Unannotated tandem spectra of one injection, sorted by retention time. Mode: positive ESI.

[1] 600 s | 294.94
[90.98 999; 111.12 22; 123.05 27; 158.97 699; 174.10 36; 226.87 21; 226.95 476; 236.23 29]

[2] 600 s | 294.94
[90.98 999; 91.98 36; 158.94 52; 158.97 870; 159.98 62; 167.63 36; 176.98 67; 204.34 33; 226.95 585; 229.02 39; 248.25 36; 249.09 40; 280.24 46; 295.03 46]

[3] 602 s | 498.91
[90.98 176; 101.08 26; 147.05 21; 158.97 240; 216.92 27; 226.95 999; 227.96 31; 294.94 79; 299.13 21; 320.86 28; 362.92 84; 374.60 24; 430.92 34; 432.97 28]

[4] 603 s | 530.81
[80.96 35; 85.11 28; 90.98 329; 128.37 29; 138.52 27; 157.01 32; 158.97 262; 222.97 31; 226.95 999; 227.95 48; 228.96 27; 253.87 25; 263.96 27; 362.93 81]

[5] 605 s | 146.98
[105.96 29; 121.97 39; 122.97 44; 123.97 999; 133.96 110; 140.28 23; 146.98 162; 147.28 22]

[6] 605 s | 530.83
[90.98 383; 158.97 311; 159.98 35; 184.89 47; 226.95 999; 227.97 42; 267.98 39; 275.11 34; 275.96 39; 326.94 32; 362.93 95; 389.86 38; 462.12 35; 530.54 54]

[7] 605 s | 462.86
[90.98 646; 158.97 609; 162.02 43; 175.96 57; 183.22 53; 206.51 75; 226.92 51; 226.95 999; 227.96 91; 242.97 67; 270.97 51; 326.88 75; 326.95 81; 376.95 65]

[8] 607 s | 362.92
[90.98 836; 158.97 673; 159.97 32; 226.88 32; 226.91 30; 226.95 999; 227.96 23; 294.95 23; 361.15 42]

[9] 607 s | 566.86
[90.98 178; 158.97 138; 160.97 46; 226.92 46; 226.95 999; 294.94 147; 362.93 494; 363.90 57; 430.92 242; 501.03 47; 511.35 50; 563.36 46; 564.64 48; 566.61 48]

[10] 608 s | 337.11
[90.98 51; 135.01 49; 153.04 61; 183.07 36; 199.99 40; 200.96 97; 207.99 40; 227.14 66; 237.09 38; 270.11 44; 335.21 40; 337.11 999; 337.17 104]

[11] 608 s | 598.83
[90.98 232; 125.10 59; 158.97 415; 159.98 63; 226.96 999; 227.96 65; 294.94 180; 348.97 65; 362.93 221; 363.93 59; 394.90 76; 430.91 152; 595.57 61; 596.38 61]

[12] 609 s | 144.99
[121.97 999; 122.97 31; 123.97 56; 131.97 117; 144.99 258]

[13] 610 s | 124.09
[83.07 18; 90.45 10; 105.96 6; 106.07 6; 115.97 7; 123.97 57; 124.09 999]

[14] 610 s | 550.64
[157.03 22; 226.95 141; 277.07 22; 283.60 32; 297.22 26; 298.35 103; 345.24 24; 385.20 24; 413.02 32; 413.05 31; 481.21 24; 534.99 26; 550.63 999; 550.71 28]

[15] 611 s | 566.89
[90.98 88; 95.17 35; 158.97 412; 226.95 999; 227.96 44; 228.96 44; 282.28 78; 294.91 51; 294.94 174; 310.31 35; 362.93 453; 363.94 36; 430.92 190; 500.97 36]

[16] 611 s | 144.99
[121.97 999; 131.97 105; 144.99 240]

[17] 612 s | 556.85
[90.99 793; 170.97 434; 209.09 315; 216.92 413; 216.94 369; 216.97 391; 218.92 337; 226.96 999; 226.98 326; 352.89 391; 353.79 326; 553.62 358; 554.38 326; 554.85 782]

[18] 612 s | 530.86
[90.98 182; 158.97 235; 170.04 28; 191.05 31; 226.95 999; 227.96 37; 241.00 27; 278.04 31; 318.95 29; 362.93 40; 394.99 28; 395.19 36; 464.77 29; 529.29 39]

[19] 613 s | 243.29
[85.11 431; 99.12 226; 106.96 105; 107.97 783; 143.08 131; 143.51 142; 148.01 137; 149.08 158; 195.99 142; 196.24 84; 200.12 152; 202.13 152; 243.14 100; 243.29 999]

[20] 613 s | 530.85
[90.98 490; 158.97 325; 191.06 25; 226.95 999; 227.96 43; 264.93 44; 276.92 34; 302.94 24; 318.98 24; 326.96 59; 328.90 26; 362.93 87; 392.94 25; 487.97 31]

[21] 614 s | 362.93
[90.98 718; 92.99 67; 125.03 36; 142.07 36; 158.97 786; 159.97 23; 226.96 999; 226.99 24; 227.04 30; 227.46 23; 227.96 62; 295.09 31; 361.15 63; 361.18 60]

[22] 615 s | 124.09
[83.07 16; 107.04 9; 119.87 7; 123.97 43; 124.09 999]

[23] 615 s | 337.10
[90.99 63; 200.96 99; 224.96 99; 226.96 135; 229.50 59; 269.97 56; 294.99 82; 296.36 96; 335.23 96; 335.28 109; 336.98 115; 337.11 999; 337.18 66; 337.48 53]

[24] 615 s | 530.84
[90.98 185; 158.97 253; 159.97 29; 226.96 999; 227.96 48; 228.96 55; 257.08 20; 294.94 38; 326.89 21; 326.95 20; 436.92 21]

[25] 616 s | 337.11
[132.99 59; 200.96 50; 203.00 109; 203.07 62; 335.26 53; 336.94 56; 337.00 62; 337.03 130; 337.11 999]

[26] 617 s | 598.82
[82.34 38; 90.98 177; 158.97 309; 200.96 37; 211.22 45; 226.95 999; 227.96 120; 294.93 42; 312.33 59; 362.93 165; 428.94 42; 430.93 122; 504.94 60; 530.04 49]

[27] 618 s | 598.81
[90.98 251; 158.94 45; 158.97 244; 184.89 62; 226.95 999; 256.97 43; 261.12 46; 294.94 134; 336.92 49; 362.93 394; 430.92 50; 461.88 45; 472.90 49; 596.87 43]

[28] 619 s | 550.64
[107.97 24; 120.99 22; 148.96 23; 226.95 109; 298.35 55; 311.93 29; 343.22 36; 351.00 22; 406.66 29; 456.82 23; 462.54 28; 482.96 25; 550.63 999; 550.99 41]

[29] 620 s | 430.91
[90.98 263; 158.97 215; 200.00 22; 219.14 20; 226.95 999; 227.96 30; 362.92 30; 429.28 43; 429.32 20; 431.25 26]

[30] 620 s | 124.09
[84.06 12; 116.98 10; 123.97 63; 124.04 11; 124.09 999]

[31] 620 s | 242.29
[83.09 19; 85.11 44; 99.12 32; 107.97 116; 111.07 28; 145.41 18; 175.96 24; 176.09 23; 242.10 24; 242.25 72; 242.29 999]

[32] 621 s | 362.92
[90.98 576; 91.98 26; 97.09 27; 158.97 792; 159.94 26; 159.97 30; 176.97 24; 200.00 21; 201.27 33; 226.95 999; 227.96 60; 342.21 22; 361.13 32; 363.32 28]

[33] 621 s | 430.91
[90.98 301; 91.99 30; 158.97 212; 226.95 999; 227.96 29; 294.94 35; 429.27 25]

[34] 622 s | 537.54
[200.96 279; 226.96 116; 268.96 148; 281.31 102; 282.28 999; 283.29 204; 284.29 89; 299.31 500; 300.31 89; 310.32 136; 336.93 182; 399.94 111; 537.26 173; 537.54 715]

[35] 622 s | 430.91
[90.98 333; 158.97 282; 226.92 33; 226.96 999; 429.28 31; 429.32 26]

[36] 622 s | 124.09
[83.07 19; 107.07 12; 123.94 12; 123.97 44; 124.04 7; 124.06 18; 124.09 999; 124.45 11]

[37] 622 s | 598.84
[90.98 281; 117.10 53; 158.97 520; 160.98 68; 200.94 49; 226.96 999; 257.00 53; 294.94 278; 298.97 70; 359.11 53; 362.93 259; 392.04 53; 430.92 177; 483.90 49]

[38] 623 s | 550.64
[147.01 26; 158.96 26; 213.02 22; 218.92 36; 226.95 53; 258.71 28; 298.35 117; 299.35 22; 412.97 28; 501.33 26; 506.52 22; 547.51 22; 550.52 71; 550.63 999]

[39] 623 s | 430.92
[90.98 347; 158.97 401; 184.90 23; 226.91 33; 226.95 999; 227.96 31; 294.94 34; 429.29 22; 429.31 33]

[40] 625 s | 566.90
[90.98 268; 158.97 268; 195.97 43; 226.95 999; 227.96 53; 294.94 157; 317.89 42; 362.93 340; 363.94 56; 430.90 355; 502.94 42; 562.98 42; 563.52 50; 566.63 55]

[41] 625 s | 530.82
[90.98 323; 106.98 46; 158.97 267; 226.96 999; 227.95 60; 255.93 41; 256.97 38; 294.94 83; 326.88 37; 362.94 56; 414.93 48; 461.37 59; 530.84 36; 530.93 36]

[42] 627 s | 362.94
[80.95 24; 90.98 883; 123.05 20; 158.97 844; 159.06 25; 226.46 24; 226.96 999; 227.95 31]

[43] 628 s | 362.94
[90.98 463; 158.97 613; 182.97 21; 226.95 999]

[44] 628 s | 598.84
[90.94 104; 90.98 91; 158.97 350; 226.96 999; 227.97 109; 294.94 226; 362.93 469; 430.92 172; 494.01 96; 504.92 109; 528.92 96; 532.99 107; 596.59 127; 596.86 91]

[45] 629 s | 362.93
[90.98 773; 158.97 683; 160.98 22; 226.95 999; 227.96 36]

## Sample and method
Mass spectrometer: impact
Method: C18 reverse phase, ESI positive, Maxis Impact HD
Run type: blank
Data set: Malawi Legume Study
Tags: Stool, metabolomics
